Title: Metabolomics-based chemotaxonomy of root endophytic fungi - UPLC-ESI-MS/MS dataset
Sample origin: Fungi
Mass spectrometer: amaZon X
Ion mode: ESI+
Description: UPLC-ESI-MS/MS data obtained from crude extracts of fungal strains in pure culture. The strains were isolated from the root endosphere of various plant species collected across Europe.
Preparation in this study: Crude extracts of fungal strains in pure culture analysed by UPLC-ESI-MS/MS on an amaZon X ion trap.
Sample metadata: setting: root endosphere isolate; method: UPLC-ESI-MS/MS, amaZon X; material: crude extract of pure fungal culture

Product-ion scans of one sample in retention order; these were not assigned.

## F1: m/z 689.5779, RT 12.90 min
263.0137 : 165;
362.9722 : 84;
431.0382 : 270;
433.1230 : 284;
443.0643 : 190;
445.0812 : 830;
446.0876 : 271;
447.1364 : 999;
448.0853 : 238;
449.1339 : 232;
450.1079 : 89;
459.1409 : 187;
461.1429 : 252;
463.0953 : 325;
465.1438 : 174;
475.1902 : 370;
476.1673 : 105;
477.1268 : 818;
478.1537 : 168;
489.0868 : 88;
491.1032 : 218;
493.1705 : 221;
503.1492 : 82;
515.1490 : 150;
530.2656 : 83;
573.2296 : 156;
641.3674 : 238;
642.2363 : 91;
643.3671 : 395;
644.3639 : 139;
659.3312 : 160;
669.4295 : 141;
670.2760 : 121;
671.3341 : 214;
672.3838 : 135;
687.4316 : 284

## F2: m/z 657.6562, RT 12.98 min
234.9966 : 146;
236.0057 : 23;
247.0240 : 48;
319.1010 : 136;
375.0418 : 60;
399.1125 : 29;
415.1464 : 118;
416.1131 : 25;
417.1416 : 112;
418.1433 : 22;
427.0507 : 35;
429.1548 : 34;
431.0908 : 999;
432.0637 : 273;
433.1106 : 981;
434.1343 : 231;
435.1396 : 22;
441.0938 : 104;
443.1669 : 156;
444.2003 : 65;
445.1008 : 309;
446.0901 : 92;
449.0425 : 32;
459.0806 : 28;
460.9788 : 56;
461.9717 : 30;
463.0896 : 24;
487.1325 : 30;
573.9854 : 26;
578.8950 : 31;
579.1912 : 156;
580.1548 : 55;
611.2208 : 160;
612.3046 : 68;
613.2882 : 29;
639.3048 : 57

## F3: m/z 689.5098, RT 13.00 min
234.9840 : 53;
263.0430 : 43;
391.0087 : 94;
415.1113 : 79;
433.0998 : 130;
443.1437 : 107;
445.1427 : 619;
446.1302 : 264;
447.1327 : 999;
448.1121 : 211;
449.1509 : 118;
459.0606 : 91;
460.0858 : 39;
461.0861 : 210;
463.1555 : 127;
475.1674 : 82;
477.1421 : 248;
478.1190 : 53;
479.1502 : 40;
489.0312 : 45;
491.1633 : 240;
492.1345 : 109;
515.2440 : 80;
529.2202 : 59;
579.1459 : 330;
611.2039 : 349;
641.3702 : 48;
643.3909 : 167;
644.4106 : 61;
657.3759 : 49;
659.4272 : 58;
669.3413 : 74;
670.3920 : 68;
671.4152 : 75;
672.3396 : 52;
687.4521 : 57

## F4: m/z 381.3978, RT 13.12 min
146.9854 : 52;
199.8644 : 257;
243.8967 : 196;
271.2407 : 884;
339.1154 : 999;
349.1458 : 287

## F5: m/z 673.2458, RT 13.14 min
262.9720 : 38;
415.0986 : 31;
431.0818 : 56;
433.0943 : 999;
434.1368 : 94;
443.1210 : 103;
444.0881 : 36;
445.0937 : 215;
446.0893 : 65;
447.1425 : 239;
448.1188 : 48;
449.1290 : 30;
515.2174 : 20

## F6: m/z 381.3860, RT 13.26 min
181.9903 : 999;
269.0490 : 122;
298.1788 : 372;
307.1784 : 568;
333.9913 : 858;
337.9586 : 414;
338.9578 : 283;
363.9060 : 616;
374.7669 : 134

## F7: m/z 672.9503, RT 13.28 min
235.0454 : 28;
249.0480 : 116;
262.9652 : 58;
266.9370 : 32;
402.9813 : 24;
415.0524 : 92;
416.1301 : 31;
417.1228 : 44;
429.0914 : 41;
431.0530 : 147;
431.2218 : 22;
432.1057 : 24;
433.1033 : 674;
443.0938 : 999;
444.0883 : 531;
445.1206 : 714;
446.1581 : 205;
447.0926 : 366;
448.0899 : 92;
449.0460 : 55;
458.1042 : 21;
459.1349 : 52;
460.1337 : 28;
461.0677 : 61;
463.1176 : 52;
473.1132 : 22;
475.0960 : 147;
476.1937 : 39;
477.1234 : 93;
479.1184 : 22;
523.3369 : 24;
627.3440 : 73;
652.0884 : 32;
653.4508 : 118;
654.4736 : 107;
655.4429 : 29

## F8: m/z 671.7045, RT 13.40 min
235.0053 : 39;
248.9885 : 107;
347.0167 : 39;
377.0990 : 65;
413.0751 : 36;
415.0554 : 52;
417.1964 : 36;
429.0632 : 77;
429.2268 : 40;
430.1894 : 57;
431.0630 : 999;
432.0770 : 147;
434.0980 : 43;
441.0885 : 59;
443.1089 : 875;
444.1421 : 318;
445.1157 : 722;
446.0847 : 88;
447.0880 : 273;
448.1441 : 82;
449.1463 : 62;
459.1502 : 148;
461.1241 : 68;
463.1272 : 48;
473.0845 : 119;
475.0533 : 98;
476.0043 : 48;
477.1219 : 170;
515.2996 : 56;
531.2308 : 45;
557.4387 : 64;
651.3373 : 86;
653.5558 : 73;
654.4166 : 43;
655.4083 : 41;
669.3541 : 109

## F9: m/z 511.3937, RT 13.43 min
224.8031 : 148;
226.8810 : 999;
228.8654 : 461;
257.1750 : 102;
271.2404 : 90;
283.0087 : 237;
297.0421 : 103;
298.0229 : 105;
298.2451 : 131;
299.2323 : 96;
322.7090 : 91;
324.2167 : 86;
327.0923 : 283;
344.1157 : 85;
345.9472 : 91;
380.7099 : 92;
383.1118 : 94;
384.1348 : 378;
399.1258 : 128;
410.1155 : 156;
411.0272 : 178;
423.0540 : 130;
426.9792 : 233;
427.8031 : 221;
427.9696 : 216;
435.9908 : 166;
448.3972 : 122;
449.8974 : 155;
465.1435 : 279;
474.3654 : 105;
491.2001 : 198;
491.7109 : 89;
492.2931 : 95;
493.2157 : 715;
494.0621 : 162;
494.9609 : 107

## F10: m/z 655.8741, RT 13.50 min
263.0724 : 25;
283.1038 : 52;
297.1469 : 28;
311.1246 : 39;
319.0264 : 33;
377.0709 : 30;
383.0844 : 28;
399.0778 : 27;
400.0185 : 24;
417.1085 : 22;
429.1038 : 93;
431.0683 : 999;
432.0785 : 152;
433.0750 : 111;
441.0018 : 23;
443.1471 : 306;
444.1608 : 83;
445.1431 : 54;
447.0982 : 25;
571.0394 : 43;
572.0461 : 27;
572.9601 : 21;
637.3583 : 30;
653.3951 : 23

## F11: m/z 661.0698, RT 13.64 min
234.9944 : 327;
237.0164 : 53;
263.0011 : 57;
319.1069 : 63;
404.9912 : 55;
415.0620 : 190;
415.9729 : 59;
417.1353 : 122;
418.1447 : 119;
419.1440 : 286;
429.0904 : 41;
430.0395 : 55;
431.0799 : 994;
432.0716 : 298;
433.0955 : 707;
434.1667 : 141;
437.1310 : 41;
443.1360 : 103;
444.1297 : 142;
445.1309 : 296;
445.9646 : 60;
447.1336 : 605;
448.1277 : 138;
449.1490 : 999;
450.1529 : 153;
463.0763 : 97;
465.2800 : 43;
474.1410 : 44;
489.2061 : 177;
613.3322 : 61;
615.4510 : 78;
641.3663 : 78;
642.3035 : 67;
643.3306 : 536;
644.3246 : 182;
659.4073 : 116

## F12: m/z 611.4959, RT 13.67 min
194.9282 : 40;
283.0040 : 37;
285.2158 : 52;
311.1328 : 88;
327.8375 : 55;
332.9407 : 199;
354.8403 : 36;
355.1034 : 92;
356.2320 : 50;
370.0842 : 37;
383.0872 : 79;
385.0987 : 202;
388.1779 : 36;
399.1131 : 999;
400.1611 : 236;
415.1041 : 72;
425.0398 : 67;
438.1780 : 38;
444.9674 : 39;
452.8967 : 44;
471.2114 : 35;
494.4738 : 37;
551.3161 : 34;
563.4615 : 66;
564.1722 : 66;
565.2283 : 218;
566.3151 : 36;
569.5219 : 36;
579.1917 : 41;
581.2093 : 41;
585.3967 : 54;
591.5491 : 74;
592.0608 : 36;
592.4525 : 60;
593.2269 : 86;
609.2743 : 71

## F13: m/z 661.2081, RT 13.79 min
234.9884 : 63;
236.0151 : 29;
237.0749 : 78;
403.1572 : 37;
405.0515 : 85;
415.0845 : 78;
416.0695 : 33;
417.0741 : 47;
418.1010 : 32;
419.1582 : 76;
420.1081 : 36;
421.1202 : 31;
431.1056 : 136;
432.1064 : 56;
433.0931 : 334;
434.0818 : 130;
435.0746 : 42;
445.1371 : 98;
446.1004 : 43;
447.1171 : 999;
448.1017 : 162;
449.1027 : 230;
450.1503 : 72;
451.2041 : 28;
459.0272 : 33;
489.2438 : 158;
490.1829 : 40;
577.0190 : 36;
601.4183 : 47;
613.4082 : 28;
615.3882 : 29;
629.4033 : 61;
641.3665 : 57;
643.3848 : 192;
644.3812 : 66;
659.4878 : 246

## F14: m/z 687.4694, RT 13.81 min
262.9922 : 50;
440.9712 : 26;
443.0649 : 22;
444.0869 : 31;
445.1141 : 335;
446.0946 : 61;
447.1231 : 999;
448.1270 : 168;
457.0868 : 28;
459.1303 : 55;
465.0688 : 21;
475.2043 : 59;
477.1452 : 183;
478.2135 : 22;
489.1856 : 20;
491.1511 : 28;
507.1543 : 36;
513.2358 : 21;
515.1379 : 38;
516.3488 : 36;
527.2117 : 20;
640.2321 : 34;
669.4439 : 22

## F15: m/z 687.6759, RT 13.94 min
194.9391 : 41;
228.9905 : 50;
248.9602 : 42;
393.1174 : 50;
415.0841 : 130;
427.1529 : 39;
428.9429 : 105;
442.9543 : 43;
445.1298 : 285;
445.9908 : 38;
447.0948 : 999;
448.1742 : 259;
459.0386 : 48;
461.1858 : 46;
463.0552 : 51;
465.0899 : 109;
473.2213 : 60;
475.0856 : 54;
477.0976 : 66;
478.2152 : 42;
489.2117 : 105;
491.2028 : 51;
493.2022 : 43;
507.1615 : 306;
513.1063 : 69;
515.2194 : 85;
516.1238 : 42;
527.2317 : 51;
531.1827 : 72;
563.1423 : 67;
603.2803 : 222;
613.3152 : 79;
639.3278 : 44;
643.3734 : 44;
659.5083 : 53;
685.3159 : 40

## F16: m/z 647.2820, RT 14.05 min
217.0473 : 54;
224.9241 : 77;
257.0115 : 69;
262.9951 : 216;
285.0222 : 93;
304.9240 : 71;
384.1516 : 76;
416.9453 : 52;
417.1801 : 75;
419.0430 : 990;
420.0963 : 153;
433.1815 : 82;
443.0227 : 58;
445.0755 : 115;
446.0796 : 63;
447.1688 : 65;
449.1118 : 54;
459.0529 : 68;
463.1326 : 235;
463.9730 : 67;
464.1469 : 68;
475.0553 : 53;
513.1956 : 999;
514.1086 : 163;
514.2899 : 51;
519.0992 : 240;
520.1852 : 127;
521.2614 : 51;
559.1326 : 85;
560.2131 : 84;
561.2328 : 51;
628.5742 : 56;
641.4166 : 188;
642.3621 : 85;
643.3122 : 55;
645.3495 : 206

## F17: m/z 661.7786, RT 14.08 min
235.0178 : 234;
235.9959 : 41;
250.9516 : 52;
405.0005 : 116;
415.1338 : 175;
419.0855 : 104;
421.2498 : 46;
431.0653 : 38;
433.0838 : 999;
434.0407 : 269;
444.1544 : 31;
445.0808 : 149;
446.1289 : 47;
447.1411 : 252;
449.1073 : 412;
450.1242 : 126;
460.0498 : 40;
463.1501 : 35;
475.0956 : 31;
488.2234 : 30;
489.1641 : 228;
501.2434 : 37;
503.2306 : 30;
515.2288 : 42;
517.2570 : 58;
549.1928 : 37;
601.4694 : 30;
613.4024 : 43;
629.3381 : 45;
631.2981 : 61;
641.3516 : 32;
642.3452 : 56;
643.3652 : 539;
644.3547 : 218;
645.3414 : 109;
659.5031 : 148

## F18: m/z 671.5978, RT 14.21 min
195.0379 : 105;
246.9709 : 77;
330.9747 : 66;
335.0778 : 117;
359.1734 : 92;
387.0757 : 117;
390.7096 : 74;
414.9614 : 150;
415.1335 : 163;
429.1328 : 68;
430.0653 : 108;
431.0818 : 132;
443.0619 : 963;
444.0660 : 139;
445.0787 : 779;
446.0486 : 81;
447.1395 : 999;
448.1204 : 173;
449.1118 : 113;
454.9716 : 74;
458.7408 : 72;
459.0432 : 75;
471.1678 : 92;
476.1962 : 93;
501.0101 : 73;
529.2671 : 129;
557.2844 : 69;
603.3591 : 82;
611.3937 : 73;
624.3876 : 72;
625.3338 : 135;
627.3969 : 77;
637.4127 : 249;
641.3032 : 148;
669.2968 : 425;
669.4846 : 138

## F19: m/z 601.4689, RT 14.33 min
204.9902 : 299;
222.9995 : 615;
249.9680 : 229;
259.0844 : 233;
322.9282 : 880;
332.9958 : 240;
348.9281 : 290;
353.1157 : 213;
371.0174 : 421;
377.1640 : 999;
388.9911 : 274;
390.1469 : 251;
401.9913 : 213;
418.9592 : 343;
420.1292 : 210;
428.0217 : 344;
431.0132 : 554;
439.0267 : 243;
447.1555 : 306;
473.2406 : 248;
475.0721 : 788;
485.1470 : 354;
519.0479 : 540;
522.1248 : 341;
531.9814 : 236;
545.2152 : 235;
553.3960 : 292;
554.0530 : 230;
557.3030 : 345;
558.4282 : 220;
567.3037 : 353;
582.2624 : 622;
582.5197 : 579;
583.1094 : 446;
583.3684 : 242;
599.1781 : 535

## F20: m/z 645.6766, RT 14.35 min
249.1081 : 109;
344.0544 : 169;
377.0528 : 212;
388.0807 : 226;
403.0842 : 96;
412.7146 : 128;
417.0917 : 464;
418.1471 : 310;
419.0910 : 234;
420.8347 : 117;
431.1621 : 145;
432.0473 : 137;
433.0512 : 112;
443.1584 : 167;
445.0929 : 486;
447.1416 : 233;
472.2186 : 203;
473.1303 : 127;
475.0993 : 486;
489.0237 : 150;
489.2463 : 248;
490.1985 : 146;
519.1061 : 101;
544.9594 : 111;
559.1934 : 120;
576.4591 : 129;
589.3068 : 130;
593.2094 : 131;
599.2124 : 323;
600.1903 : 173;
611.3491 : 999;
612.3925 : 455;
613.2963 : 294;
626.5751 : 205;
627.3112 : 131;
643.4816 : 348

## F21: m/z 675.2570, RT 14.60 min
248.9138 : 57;
284.9446 : 60;
389.0141 : 732;
389.9253 : 86;
391.0886 : 160;
417.1759 : 99;
418.9886 : 661;
420.0472 : 63;
431.0985 : 86;
433.9039 : 67;
436.9835 : 81;
443.0351 : 80;
444.9978 : 128;
447.0677 : 999;
448.1291 : 785;
449.1419 : 95;
464.0666 : 71;
493.1953 : 76;
501.2387 : 210;
502.2788 : 163;
503.1703 : 63;
511.1132 : 67;
515.2770 : 376;
516.2563 : 86;
520.2142 : 66;
541.2712 : 675;
542.2050 : 204;
591.2975 : 122;
641.3640 : 70;
645.3807 : 124;
655.4169 : 60;
657.2654 : 243;
657.4753 : 126;
658.4016 : 109;
669.3788 : 173;
670.3735 : 126

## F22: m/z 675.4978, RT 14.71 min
221.0222 : 51;
285.0793 : 54;
376.9891 : 39;
388.7970 : 40;
389.0450 : 101;
390.0368 : 54;
405.9519 : 35;
415.1735 : 60;
417.0461 : 37;
419.0723 : 151;
433.0456 : 62;
444.1001 : 46;
445.0775 : 275;
446.0597 : 59;
447.1038 : 999;
448.0484 : 232;
448.2082 : 83;
449.0668 : 55;
463.1005 : 39;
468.2095 : 45;
479.0941 : 38;
492.1489 : 48;
501.2353 : 129;
514.1478 : 36;
515.0892 : 57;
541.2701 : 217;
542.2206 : 166;
547.3248 : 47;
607.1239 : 37;
627.3760 : 40;
629.3239 : 37;
641.3427 : 80;
642.3705 : 54;
643.2115 : 36;
657.4280 : 94;
658.4802 : 38

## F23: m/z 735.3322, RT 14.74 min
385.0903 : 412;
422.9905 : 72;
445.0530 : 95;
489.1154 : 61;
493.1755 : 131;
494.3736 : 80;
501.2286 : 829;
502.1340 : 323;
502.2873 : 61;
503.0435 : 72;
517.2353 : 113;
518.2454 : 77;
518.6274 : 71;
519.1732 : 479;
520.1679 : 272;
529.3500 : 68;
534.1182 : 123;
551.1471 : 63;
561.2595 : 83;
576.3041 : 58;
577.2140 : 113;
582.2429 : 60;
635.3445 : 79;
652.9250 : 60;
653.3469 : 985;
653.9952 : 210;
654.3237 : 999;
655.1359 : 145;
655.3486 : 67;
663.3683 : 60;
673.2569 : 141;
675.3325 : 66;
703.4514 : 62;
715.2856 : 94;
717.5986 : 58;
733.4972 : 95

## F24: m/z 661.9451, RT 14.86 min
236.9906 : 23;
263.0535 : 24;
283.0430 : 32;
336.0348 : 42;
363.8982 : 23;
376.9797 : 29;
387.2034 : 26;
405.0266 : 366;
406.0029 : 96;
407.1468 : 24;
433.0517 : 82;
444.1155 : 32;
447.1428 : 54;
449.1082 : 24;
451.1048 : 21;
467.2127 : 37;
471.2415 : 25;
488.2105 : 44;
489.1888 : 999;
490.2521 : 364;
491.1326 : 29;
495.1237 : 33;
505.2118 : 32;
549.1699 : 21;
551.2109 : 20;
607.3002 : 37;
613.3610 : 30;
631.4034 : 32

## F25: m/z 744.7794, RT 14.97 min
494.9602 : 22;
607.2963 : 102;
608.3963 : 58;
662.7302 : 26;
663.3882 : 999;
664.3572 : 393;
665.2868 : 58;
665.5897 : 39;
675.3826 : 38;
677.3807 : 32

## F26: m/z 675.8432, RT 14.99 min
193.0530 : 36;
198.9279 : 31;
248.9279 : 32;
251.9906 : 94;
262.9195 : 122;
284.9963 : 39;
327.0529 : 74;
335.0468 : 92;
364.7410 : 62;
385.0593 : 43;
391.1804 : 32;
403.2067 : 59;
414.9629 : 106;
415.2025 : 60;
417.0216 : 44;
418.9822 : 595;
419.9503 : 139;
420.9282 : 41;
447.0995 : 739;
448.1062 : 144;
459.0846 : 31;
461.1473 : 34;
477.1708 : 76;
489.2256 : 37;
497.2424 : 49;
515.3344 : 29;
541.2365 : 999;
542.1843 : 265;
542.2991 : 41;
641.1998 : 74;
643.4106 : 270;
644.3740 : 159;
645.4194 : 110;
657.4382 : 83;
658.3572 : 33;
673.2099 : 43

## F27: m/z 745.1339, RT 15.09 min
607.3004 : 159;
608.3195 : 99;
609.1670 : 30;
662.5833 : 25;
662.9768 : 35;
663.4250 : 999;
664.0057 : 46;
664.3947 : 448;
665.3865 : 113;
666.4010 : 24;
675.3619 : 29

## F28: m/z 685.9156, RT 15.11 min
374.9939 : 415;
383.0849 : 131;
386.3027 : 245;
406.2088 : 137;
410.2792 : 385;
427.0529 : 548;
429.3965 : 219;
438.0216 : 136;
459.1801 : 408;
463.1152 : 188;
464.9586 : 113;
469.0857 : 235;
489.0853 : 611;
517.1781 : 245;
557.1581 : 154;
559.2095 : 310;
573.3032 : 128;
583.1796 : 234;
615.3026 : 197;
617.3972 : 230;
630.2097 : 216;
631.4598 : 347;
638.6154 : 346;
639.7789 : 999;
640.3053 : 299;
655.5538 : 169;
665.6482 : 524;
667.2394 : 248;
667.4658 : 237;
670.6783 : 334;
679.3364 : 151;
681.5502 : 143;
682.4279 : 186;
683.3036 : 488;
683.5223 : 114;
683.8079 : 225

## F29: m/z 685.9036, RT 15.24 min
344.8654 : 240;
371.1468 : 151;
374.0219 : 260;
383.1782 : 108;
405.0221 : 458;
420.0218 : 160;
434.8663 : 299;
442.9608 : 229;
449.9591 : 234;
455.1469 : 136;
456.0838 : 141;
461.1787 : 123;
464.1780 : 116;
468.1288 : 165;
471.3630 : 187;
476.0837 : 109;
513.0845 : 150;
515.2400 : 353;
515.7233 : 203;
531.1158 : 435;
545.3037 : 146;
557.1832 : 384;
585.1162 : 213;
599.4288 : 117;
607.4939 : 335;
615.2747 : 535;
615.5204 : 999;
616.1833 : 269;
616.4108 : 344;
617.4255 : 402;
621.7838 : 111;
625.2411 : 197;
640.3168 : 735;
648.8344 : 146;
653.3963 : 133;
683.4846 : 535

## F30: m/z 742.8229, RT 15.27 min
551.2659 : 25;
607.2865 : 214;
607.9109 : 21;
608.3081 : 122;
663.3613 : 999;
663.8920 : 25;
664.3632 : 466

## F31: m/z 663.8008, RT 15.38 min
276.9775 : 81;
294.8657 : 60;
305.9594 : 55;
405.1017 : 39;
405.9935 : 49;
411.1474 : 42;
431.0844 : 39;
433.3030 : 72;
445.9621 : 61;
447.1018 : 286;
448.9974 : 51;
449.1606 : 49;
490.3008 : 85;
495.0767 : 298;
495.8996 : 73;
496.1174 : 199;
515.2096 : 38;
532.2717 : 40;
535.1188 : 84;
541.3343 : 54;
549.1785 : 52;
551.1691 : 946;
552.1622 : 569;
552.8676 : 39;
563.2101 : 46;
565.3334 : 47;
579.3359 : 64;
607.3857 : 999;
608.3322 : 222;
617.3986 : 54;
631.3600 : 160;
643.3455 : 123;
645.5720 : 42;
646.3924 : 120;
647.2521 : 146;
661.4532 : 158

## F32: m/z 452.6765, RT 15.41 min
172.1161 : 141;
184.1550 : 64;
187.1157 : 34;
239.0367 : 33;
244.1467 : 34;
310.0417 : 45;
310.2610 : 35;
312.2277 : 999;
313.2322 : 337;
324.8970 : 23;
368.7522 : 64;
393.1477 : 28;
407.1619 : 135;
435.0521 : 22

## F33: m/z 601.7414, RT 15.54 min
196.0218 : 30;
220.9239 : 58;
233.1094 : 62;
246.8660 : 46;
278.9597 : 33;
326.9621 : 75;
347.0233 : 50;
349.0497 : 999;
349.9810 : 186;
351.1783 : 59;
358.2405 : 49;
371.8423 : 91;
373.1464 : 33;
376.0219 : 152;
389.3034 : 60;
397.0242 : 81;
404.9985 : 52;
405.9905 : 49;
414.9948 : 62;
415.1808 : 71;
420.9594 : 35;
437.2103 : 47;
457.1154 : 47;
459.1702 : 185;
459.9925 : 99;
475.1478 : 89;
487.1188 : 55;
527.3344 : 80;
531.4900 : 36;
540.9861 : 32;
545.1968 : 167;
546.3051 : 236;
555.3658 : 43;
564.3647 : 33;
582.4528 : 116;
599.2993 : 148

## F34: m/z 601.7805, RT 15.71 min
194.8967 : 119;
245.0839 : 138;
263.1152 : 142;
283.2095 : 178;
309.1468 : 206;
331.1463 : 121;
333.0527 : 164;
345.0470 : 217;
349.0514 : 302;
359.1783 : 224;
364.8652 : 125;
387.1061 : 131;
415.0499 : 999;
459.0543 : 218;
460.0523 : 171;
474.9589 : 166;
482.9905 : 123;
487.2089 : 185;
495.2097 : 146;
508.3969 : 163;
515.2416 : 239;
518.4287 : 222;
518.9085 : 174;
520.3427 : 318;
537.7091 : 164;
539.1467 : 265;
543.2264 : 340;
545.2729 : 161;
557.5214 : 129;
559.3965 : 183;
563.9590 : 175;
567.1844 : 179;
567.6486 : 202;
575.4906 : 274;
581.2064 : 246;
599.3062 : 219

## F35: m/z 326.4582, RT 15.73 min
172.1152 : 23;
184.1529 : 42;
186.1241 : 999;
187.1644 : 139;
209.9280 : 25;
242.9280 : 25;
287.3345 : 44

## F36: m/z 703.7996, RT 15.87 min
263.0533 : 133;
284.9487 : 133;
292.9910 : 151;
419.0256 : 999;
419.9948 : 350;
420.9763 : 428;
446.0140 : 288;
446.8356 : 160;
449.1157 : 204;
479.3965 : 149;
489.1155 : 261;
490.2400 : 137;
503.0751 : 852;
517.2546 : 714;
531.3566 : 843;
533.3040 : 221;
536.2722 : 131;
545.3642 : 163;
547.3672 : 340;
559.3341 : 160;
569.2568 : 630;
570.2354 : 291;
591.1806 : 232;
619.4164 : 244;
620.1501 : 160;
621.3822 : 663;
634.1570 : 174;
635.5820 : 371;
641.4250 : 157;
665.3346 : 319;
669.2411 : 190;
672.4901 : 137;
685.3120 : 383;
687.4280 : 184;
701.4562 : 405;
702.2522 : 300

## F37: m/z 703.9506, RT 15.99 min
258.9280 : 25;
262.9185 : 170;
284.7720 : 23;
418.9688 : 471;
419.9287 : 89;
487.3971 : 42;
503.1498 : 23;
517.2719 : 27;
531.2720 : 21;
532.2093 : 37;
569.3295 : 999;
570.2766 : 174;
621.3936 : 78;
629.5529 : 23;
684.5231 : 31;
685.3334 : 33;
694.3345 : 24;
701.5272 : 27

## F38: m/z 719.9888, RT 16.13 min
281.2404 : 340;
282.9907 : 575;
351.0528 : 299;
362.9910 : 453;
405.9279 : 125;
455.1468 : 621;
489.1155 : 704;
504.0222 : 990;
505.3643 : 234;
516.0514 : 184;
527.1780 : 788;
529.3342 : 536;
530.4285 : 639;
545.1924 : 788;
549.7098 : 425;
559.3318 : 162;
573.2098 : 999;
578.2070 : 142;
585.3029 : 724;
603.3051 : 365;
619.3038 : 453;
620.2408 : 566;
625.5839 : 250;
636.2094 : 189;
637.2410 : 636;
652.1481 : 454;
658.1152 : 503;
659.3032 : 263;
673.9280 : 889;
686.5270 : 352;
687.4262 : 223;
699.4601 : 865;
700.4296 : 396;
701.3965 : 482;
717.3367 : 575;
717.6399 : 243

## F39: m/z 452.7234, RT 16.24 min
172.1980 : 74;
184.1485 : 86;
211.8031 : 21;
284.0983 : 33;
310.1905 : 110;
311.2134 : 60;
312.2119 : 999;
313.3168 : 289;
435.2201 : 22

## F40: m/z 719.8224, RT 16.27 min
211.2405 : 458;
281.0530 : 485;
349.0552 : 378;
378.0221 : 202;
418.9915 : 177;
429.3965 : 226;
430.9586 : 198;
449.1789 : 296;
461.0764 : 489;
461.9904 : 221;
465.2717 : 450;
489.3038 : 979;
496.9905 : 406;
506.1785 : 209;
517.2713 : 524;
522.0533 : 195;
531.2666 : 888;
532.2402 : 189;
545.2401 : 289;
546.1972 : 319;
548.3033 : 190;
582.8962 : 282;
601.4286 : 328;
615.5219 : 735;
622.3104 : 355;
629.2725 : 316;
634.8348 : 999;
635.2780 : 984;
635.4375 : 166;
636.1779 : 322;
662.4274 : 213;
672.3723 : 261;
673.3650 : 234;
678.5215 : 192;
683.8655 : 234;
685.5287 : 364
